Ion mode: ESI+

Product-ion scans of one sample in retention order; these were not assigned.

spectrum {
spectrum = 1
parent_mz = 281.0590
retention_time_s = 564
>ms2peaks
69.0735 <71>, 79.0575 <52>, 81.0730 <47>, 83.0894 <76>, 93.0740 <100>
95.0885 <96>, 97.0681 <42>, 97.1046 <61>, 107.0904 <55>, 121.1054 <43>
}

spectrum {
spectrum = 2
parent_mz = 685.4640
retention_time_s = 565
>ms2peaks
86.1003 <52>, 154.1654 <10>, 183.1189 <11>, 185.1658 <13>, 199.1852 <100>
200.1928 <9>, 201.1287 <48>, 227.1819 <62>, 328.1954 <23>, 395.2770 <10>
}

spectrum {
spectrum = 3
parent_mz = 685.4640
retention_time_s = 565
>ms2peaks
86.1003 <51>, 183.1190 <11>, 185.1688 <13>, 199.1874 <100>, 201.1281 <41>
227.1820 <51>, 229.1234 <14>, 245.1936 <7>, 328.1889 <19>, 342.2092 <7>
}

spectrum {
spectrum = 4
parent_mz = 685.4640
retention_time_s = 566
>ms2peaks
86.1004 <41>, 185.1708 <14>, 199.1869 <100>, 201.1296 <40>, 213.1677 <12>
215.1095 <10>, 227.1825 <56>, 229.1226 <16>, 267.2528 <11>, 328.1951 <23>
}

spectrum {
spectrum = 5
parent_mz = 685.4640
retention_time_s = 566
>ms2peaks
86.1011 <76>, 185.1714 <19>, 199.1853 <100>, 200.1891 <10>, 201.1304 <60>
215.1071 <15>, 227.1833 <68>, 229.1254 <27>, 267.2473 <10>, 328.1942 <30>
}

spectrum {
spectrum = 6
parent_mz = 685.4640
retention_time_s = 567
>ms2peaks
86.0996 <50>, 185.1677 <17>, 199.1846 <100>, 200.1898 <20>, 201.1298 <48>
227.1817 <62>, 229.1209 <19>, 245.1919 <15>, 267.2485 <13>, 328.1950 <19>
}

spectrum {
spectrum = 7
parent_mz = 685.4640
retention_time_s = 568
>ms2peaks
86.0999 <90>, 154.1619 <10>, 183.1180 <18>, 185.1712 <35>, 199.1864 <100>
200.1929 <21>, 201.1268 <60>, 227.1817 <70>, 229.1242 <27>, 328.1940 <16>
}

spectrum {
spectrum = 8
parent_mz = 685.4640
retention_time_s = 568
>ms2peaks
86.0994 <73>, 121.0189 <12>, 137.0193 <15>, 199.1865 <100>, 201.1297 <86>
215.1109 <30>, 227.1799 <45>, 229.1299 <18>, 245.1914 <18>, 328.1968 <14>
}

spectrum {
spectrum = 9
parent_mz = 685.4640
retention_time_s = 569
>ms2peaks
86.0997 <78>, 87.1015 <20>, 121.0181 <19>, 185.1667 <24>, 199.1878 <100>
201.1295 <47>, 227.1807 <80>, 229.1262 <24>, 245.1934 <25>, 328.1982 <23>
}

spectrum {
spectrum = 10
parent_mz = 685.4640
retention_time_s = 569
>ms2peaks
86.1008 <72>, 121.0172 <25>, 185.1726 <36>, 199.1843 <100>, 201.1304 <41>
227.1805 <56>, 229.1238 <28>, 328.1923 <28>, 414.0826 <16>, 441.2925 <13>
}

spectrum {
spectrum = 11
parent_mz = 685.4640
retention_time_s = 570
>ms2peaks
86.1006 <85>, 121.0200 <46>, 185.1703 <21>, 199.1879 <100>, 201.1284 <46>
202.1307 <27>, 213.1661 <23>, 227.1786 <62>, 229.1233 <24>, 405.2235 <25>
}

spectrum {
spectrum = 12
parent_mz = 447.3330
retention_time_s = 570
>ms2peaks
91.0575 <43>, 93.0736 <50>, 105.0738 <100>, 119.0901 <53>, 131.0900 <61>
133.1056 <55>, 145.1057 <92>, 157.1066 <45>, 159.1216 <51>, 185.1378 <46>
}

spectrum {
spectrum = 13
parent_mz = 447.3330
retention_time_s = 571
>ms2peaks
91.0587 <56>, 93.0742 <82>, 95.0904 <46>, 105.0741 <100>, 119.0901 <82>
131.0914 <60>, 133.1054 <48>, 143.0896 <70>, 145.1059 <86>, 157.1060 <42>
}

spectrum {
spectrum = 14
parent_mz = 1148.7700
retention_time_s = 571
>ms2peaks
463.2640 <3>, 707.4434 <2>, 760.5317 <4>, 779.5046 <17>, 780.5076 <5>
832.5205 <23>, 833.5233 <7>, 1076.7062 <4>, 1077.7040 <2>, 1148.7645 <100>
}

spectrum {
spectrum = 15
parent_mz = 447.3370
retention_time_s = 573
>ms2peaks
91.0579 <80>, 93.0736 <61>, 95.0888 <57>, 105.0742 <85>, 107.0902 <52>
119.0894 <74>, 133.1070 <54>, 145.1064 <100>, 159.1221 <73>, 183.1217 <50>
}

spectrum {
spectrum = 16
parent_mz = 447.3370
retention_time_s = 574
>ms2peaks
91.0575 <53>, 93.0737 <74>, 105.0738 <88>, 107.0885 <47>, 119.0893 <47>
131.0899 <44>, 143.0924 <45>, 145.1058 <100>, 159.1214 <48>, 197.1396 <48>
}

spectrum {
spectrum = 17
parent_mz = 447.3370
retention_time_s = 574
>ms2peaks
91.0583 <53>, 93.0733 <51>, 95.0883 <57>, 105.0739 <75>, 107.0889 <47>
131.0896 <58>, 133.1053 <54>, 143.0910 <45>, 145.1063 <100>, 157.1063 <47>
}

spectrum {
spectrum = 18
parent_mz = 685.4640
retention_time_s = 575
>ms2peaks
86.1005 <69>, 183.1190 <25>, 199.1870 <100>, 201.1295 <48>, 213.1673 <13>
227.1811 <74>, 229.1227 <15>, 328.1950 <35>, 342.2136 <19>, 535.1382 <14>
}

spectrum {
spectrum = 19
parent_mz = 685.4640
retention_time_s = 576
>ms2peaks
86.1004 <53>, 183.1193 <11>, 199.1875 <100>, 201.1308 <45>, 213.1673 <10>
215.1119 <21>, 227.1854 <40>, 229.1246 <17>, 328.1927 <16>, 441.2827 <15>
}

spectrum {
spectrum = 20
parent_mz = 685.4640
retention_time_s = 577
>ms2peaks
86.1008 <62>, 87.1013 <10>, 183.1194 <9>, 185.1674 <10>, 199.1860 <100>
201.1282 <53>, 213.1679 <12>, 227.1826 <55>, 229.1283 <12>, 328.1919 <27>
}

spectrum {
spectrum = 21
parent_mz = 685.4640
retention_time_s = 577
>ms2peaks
86.1011 <50>, 154.1652 <12>, 199.1865 <100>, 201.1296 <49>, 213.1704 <15>
227.1825 <49>, 229.1252 <30>, 296.2025 <13>, 328.1953 <32>, 441.2820 <16>
}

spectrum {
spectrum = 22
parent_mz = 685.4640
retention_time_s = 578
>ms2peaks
86.1006 <46>, 154.1606 <11>, 199.1874 <100>, 201.1335 <43>, 215.1042 <13>
227.1836 <59>, 229.1234 <15>, 245.1930 <12>, 295.2507 <16>, 328.1929 <27>
}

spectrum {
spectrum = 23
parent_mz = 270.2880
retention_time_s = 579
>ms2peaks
88.0825 <8>, 97.1069 <11>, 102.0942 <46>, 105.0389 <7>, 108.0822 <7>
114.1204 <9>, 116.1131 <15>, 176.0656 <8>, 232.0788 <17>, 270.2876 <100>
}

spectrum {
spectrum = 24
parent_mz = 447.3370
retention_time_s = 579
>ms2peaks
91.0587 <55>, 93.0734 <61>, 105.0744 <83>, 119.0900 <87>, 131.0911 <68>
133.1050 <63>, 145.1055 <100>, 157.1051 <54>, 159.1230 <52>, 171.1248 <44>
}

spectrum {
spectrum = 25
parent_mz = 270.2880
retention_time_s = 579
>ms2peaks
79.0534 <19>, 83.0900 <16>, 88.0809 <27>, 100.0781 <15>, 102.0970 <32>
103.0998 <12>, 116.1116 <18>, 153.0757 <12>, 232.0870 <18>, 270.2865 <100>
}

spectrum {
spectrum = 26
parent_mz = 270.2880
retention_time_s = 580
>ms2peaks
88.0807 <15>, 102.0959 <50>, 115.0622 <10>, 116.1120 <30>, 148.0932 <14>
158.1598 <15>, 167.0935 <14>, 168.0909 <9>, 205.0469 <9>, 270.2884 <100>
}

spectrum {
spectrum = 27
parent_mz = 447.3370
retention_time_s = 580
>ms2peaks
91.0581 <59>, 93.0736 <71>, 105.0742 <100>, 107.0895 <42>, 119.0895 <49>
131.0909 <68>, 133.1056 <49>, 145.1067 <91>, 171.1225 <47>, 183.1231 <51>
}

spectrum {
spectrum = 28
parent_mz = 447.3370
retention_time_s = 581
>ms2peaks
91.0593 <63>, 93.0746 <56>, 105.0732 <100>, 107.0893 <52>, 119.0909 <58>
131.0904 <59>, 133.1059 <42>, 145.1058 <100>, 159.1219 <45>, 183.1226 <50>
}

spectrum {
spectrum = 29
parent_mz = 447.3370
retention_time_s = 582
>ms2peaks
91.0584 <82>, 93.0734 <72>, 95.0895 <50>, 105.0750 <100>, 119.0892 <66>
131.0904 <57>, 133.1060 <69>, 143.0908 <54>, 145.1061 <94>, 183.1223 <45>
}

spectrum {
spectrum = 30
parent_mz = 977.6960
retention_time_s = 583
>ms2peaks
95.0897 <6>, 109.1059 <3>, 154.1279 <11>, 223.1874 <3>, 239.2448 <4>
423.1976 <3>, 441.2121 <22>, 442.2141 <2>, 537.5008 <100>, 538.5027 <30>
}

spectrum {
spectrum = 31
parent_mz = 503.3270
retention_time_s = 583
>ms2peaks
84.0473 <28>, 86.1003 <100>, 102.0604 <23>, 195.1826 <19>, 199.1840 <33>
201.1307 <35>, 389.2514 <43>, 441.3187 <19>, 459.3360 <16>, 503.3288 <86>
}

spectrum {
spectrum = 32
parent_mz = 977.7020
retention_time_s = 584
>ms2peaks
95.0887 <5>, 109.1057 <3>, 123.1216 <3>, 154.1274 <12>, 423.1997 <3>
441.2104 <26>, 442.2158 <4>, 537.5006 <100>, 538.5037 <29>, 539.5048 <3>
}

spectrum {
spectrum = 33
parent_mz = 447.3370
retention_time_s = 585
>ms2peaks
91.0582 <54>, 93.0742 <70>, 105.0739 <69>, 131.0902 <61>, 143.0898 <44>
145.1054 <100>, 157.1060 <41>, 159.1223 <42>, 183.1226 <40>, 185.1386 <40>
}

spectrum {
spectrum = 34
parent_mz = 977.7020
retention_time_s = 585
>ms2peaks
81.0736 <2>, 95.0884 <6>, 109.1064 <3>, 154.1280 <11>, 239.2441 <4>
423.1972 <4>, 441.2079 <24>, 442.2143 <3>, 537.4990 <100>, 538.5033 <28>
}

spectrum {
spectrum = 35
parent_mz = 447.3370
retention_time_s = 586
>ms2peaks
91.0576 <92>, 93.0734 <96>, 105.0744 <100>, 107.0892 <72>, 119.0896 <61>
131.0899 <78>, 133.1062 <60>, 143.0904 <74>, 145.1064 <97>, 159.1221 <58>
}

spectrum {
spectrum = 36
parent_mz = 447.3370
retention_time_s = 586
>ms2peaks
91.0582 <44>, 93.0733 <70>, 95.0898 <52>, 105.0740 <77>, 119.0905 <50>
131.0903 <52>, 143.0900 <53>, 145.1053 <100>, 159.1221 <44>, 185.1362 <45>
}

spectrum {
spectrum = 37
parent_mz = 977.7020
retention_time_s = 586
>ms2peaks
95.0903 <6>, 97.1059 <2>, 109.1052 <3>, 154.1275 <10>, 239.2457 <2>
423.2025 <3>, 441.2105 <26>, 442.2139 <3>, 537.4996 <100>, 538.5029 <28>
}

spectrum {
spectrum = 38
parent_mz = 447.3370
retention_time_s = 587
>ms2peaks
91.0580 <55>, 93.0740 <92>, 105.0737 <87>, 119.0900 <77>, 131.0912 <55>
133.1053 <73>, 143.0907 <59>, 145.1057 <100>, 147.1207 <62>, 183.1216 <56>
}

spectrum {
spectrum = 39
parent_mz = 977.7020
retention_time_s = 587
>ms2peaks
95.0896 <5>, 109.1063 <4>, 154.1272 <10>, 223.1884 <3>, 239.2450 <4>
423.1986 <3>, 441.2108 <25>, 537.5000 <100>, 538.5048 <31>, 539.5046 <4>
}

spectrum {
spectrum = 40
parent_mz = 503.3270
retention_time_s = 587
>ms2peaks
84.0494 <22>, 86.1006 <100>, 102.0584 <19>, 185.1695 <9>, 199.1893 <19>
201.1283 <19>, 212.2084 <11>, 315.2486 <9>, 389.2577 <16>, 503.3321 <40>
}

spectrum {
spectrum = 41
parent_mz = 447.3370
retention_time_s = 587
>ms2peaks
91.0582 <54>, 93.0737 <55>, 95.0885 <45>, 105.0738 <96>, 119.0888 <59>
131.0902 <57>, 133.1044 <53>, 143.0894 <64>, 145.1053 <100>, 159.1223 <49>
}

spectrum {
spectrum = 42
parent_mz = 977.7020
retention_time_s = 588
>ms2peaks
95.0899 <5>, 97.1057 <3>, 109.1047 <4>, 154.1288 <10>, 223.1888 <4>
423.2024 <4>, 441.2107 <22>, 442.2147 <4>, 537.5005 <100>, 538.5048 <24>
}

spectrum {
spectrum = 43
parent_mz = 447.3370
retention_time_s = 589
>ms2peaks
91.0583 <53>, 93.0735 <71>, 95.0894 <40>, 105.0744 <87>, 119.0894 <49>
133.1045 <42>, 143.0914 <50>, 145.1056 <100>, 157.1061 <52>, 171.1211 <40>
}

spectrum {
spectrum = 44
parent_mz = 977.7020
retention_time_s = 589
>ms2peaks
95.0884 <6>, 109.1041 <4>, 154.1272 <12>, 223.1883 <3>, 239.2443 <2>
423.2010 <4>, 441.2119 <26>, 442.2169 <5>, 537.4990 <100>, 538.5025 <27>
}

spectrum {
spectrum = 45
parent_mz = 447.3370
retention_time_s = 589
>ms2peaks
91.0586 <53>, 93.0734 <73>, 105.0733 <90>, 107.0892 <54>, 119.0897 <73>
131.0903 <74>, 133.1054 <52>, 145.1061 <100>, 159.1214 <60>, 171.1213 <53>
}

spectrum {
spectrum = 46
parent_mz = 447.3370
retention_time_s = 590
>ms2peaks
91.0583 <50>, 93.0734 <67>, 95.0890 <43>, 105.0741 <72>, 119.0904 <47>
131.0905 <44>, 133.1059 <63>, 145.1060 <100>, 157.1066 <43>, 159.1213 <45>
}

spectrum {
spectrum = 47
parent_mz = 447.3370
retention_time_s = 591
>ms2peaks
91.0586 <57>, 93.0734 <55>, 105.0737 <90>, 107.0887 <55>, 119.0896 <50>
131.0899 <69>, 143.0897 <47>, 145.1072 <100>, 155.0897 <39>, 183.1226 <42>
}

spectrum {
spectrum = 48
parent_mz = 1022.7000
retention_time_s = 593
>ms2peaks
86.1024 <43>, 199.1863 <42>, 201.1309 <23>, 227.1823 <53>, 324.2244 <57>
342.2141 <100>, 342.2422 <33>, 437.3117 <42>, 455.3094 <95>, 568.3978 <30>
}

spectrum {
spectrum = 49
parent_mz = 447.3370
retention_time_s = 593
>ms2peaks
91.0589 <55>, 93.0738 <79>, 105.0738 <91>, 107.0910 <53>, 119.0897 <52>
131.0904 <60>, 133.1059 <64>, 143.0907 <48>, 145.1057 <100>, 171.1219 <54>
}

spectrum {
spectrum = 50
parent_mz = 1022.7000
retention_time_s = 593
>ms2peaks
86.1000 <29>, 199.1867 <37>, 201.1289 <26>, 227.1828 <60>, 229.1270 <21>
324.2258 <50>, 342.2186 <100>, 437.3092 <38>, 455.3106 <93>, 568.4036 <24>
}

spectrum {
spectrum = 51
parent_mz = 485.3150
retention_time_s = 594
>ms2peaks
110.1018 <10>, 206.9961 <14>, 292.9885 <36>, 293.9816 <24>, 305.9896 <47>
320.0050 <16>, 334.0090 <15>, 376.0728 <100>, 377.0746 <12>, 391.0932 <11>
}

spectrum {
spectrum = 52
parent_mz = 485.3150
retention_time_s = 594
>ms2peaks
147.1159 <17>, 226.9847 <14>, 252.9614 <24>, 291.9697 <30>, 292.9773 <87>
305.9908 <74>, 334.0230 <25>, 376.0672 <100>, 377.0788 <26>, 378.0605 <32>
}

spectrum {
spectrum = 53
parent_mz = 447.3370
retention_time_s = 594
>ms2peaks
91.0573 <54>, 93.0739 <64>, 105.0738 <84>, 107.0902 <41>, 119.0898 <63>
131.0887 <53>, 133.1064 <54>, 143.0922 <39>, 145.1058 <100>, 157.1057 <42>
}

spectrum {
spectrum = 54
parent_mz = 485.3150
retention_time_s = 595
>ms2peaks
115.0858 <11>, 224.9708 <9>, 291.9729 <8>, 292.9811 <68>, 293.9846 <22>
305.9976 <15>, 307.9830 <12>, 320.0078 <14>, 376.0669 <100>, 377.0730 <27>
}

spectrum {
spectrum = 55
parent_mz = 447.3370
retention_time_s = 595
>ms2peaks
91.0576 <63>, 93.0740 <74>, 105.0736 <100>, 107.0902 <52>, 119.0902 <64>
131.0902 <63>, 133.1062 <56>, 145.1060 <98>, 157.1054 <47>, 171.1204 <49>
}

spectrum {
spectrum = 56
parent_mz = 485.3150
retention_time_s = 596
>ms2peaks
89.0614 <9>, 91.0631 <8>, 147.1126 <13>, 252.9636 <9>, 292.9841 <38>
293.9858 <18>, 305.9920 <15>, 307.9907 <7>, 376.0698 <100>, 377.0732 <23>
}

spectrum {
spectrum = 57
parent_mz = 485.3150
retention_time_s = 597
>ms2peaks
133.1055 <19>, 252.9593 <20>, 291.9751 <16>, 292.9839 <58>, 293.9945 <36>
294.9761 <16>, 305.9925 <30>, 376.0369 <20>, 376.0663 <100>, 377.0756 <34>
}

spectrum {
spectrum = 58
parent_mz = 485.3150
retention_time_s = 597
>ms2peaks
79.0580 <15>, 108.9639 <13>, 131.0913 <13>, 232.0112 <26>, 251.9566 <15>
292.9825 <28>, 305.9921 <39>, 334.0340 <14>, 376.0669 <100>, 378.0675 <23>
}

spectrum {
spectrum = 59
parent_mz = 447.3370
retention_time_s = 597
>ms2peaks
91.0583 <51>, 93.0734 <58>, 105.0737 <73>, 119.0893 <63>, 131.0896 <61>
133.1057 <63>, 143.0899 <48>, 145.1059 <100>, 159.1208 <39>, 185.1379 <47>
}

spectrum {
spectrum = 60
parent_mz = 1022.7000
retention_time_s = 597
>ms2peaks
86.1001 <42>, 199.1871 <67>, 227.1816 <69>, 229.1250 <42>, 324.2229 <66>
342.2088 <100>, 342.2350 <86>, 437.3114 <44>, 455.3148 <98>, 568.4034 <41>
}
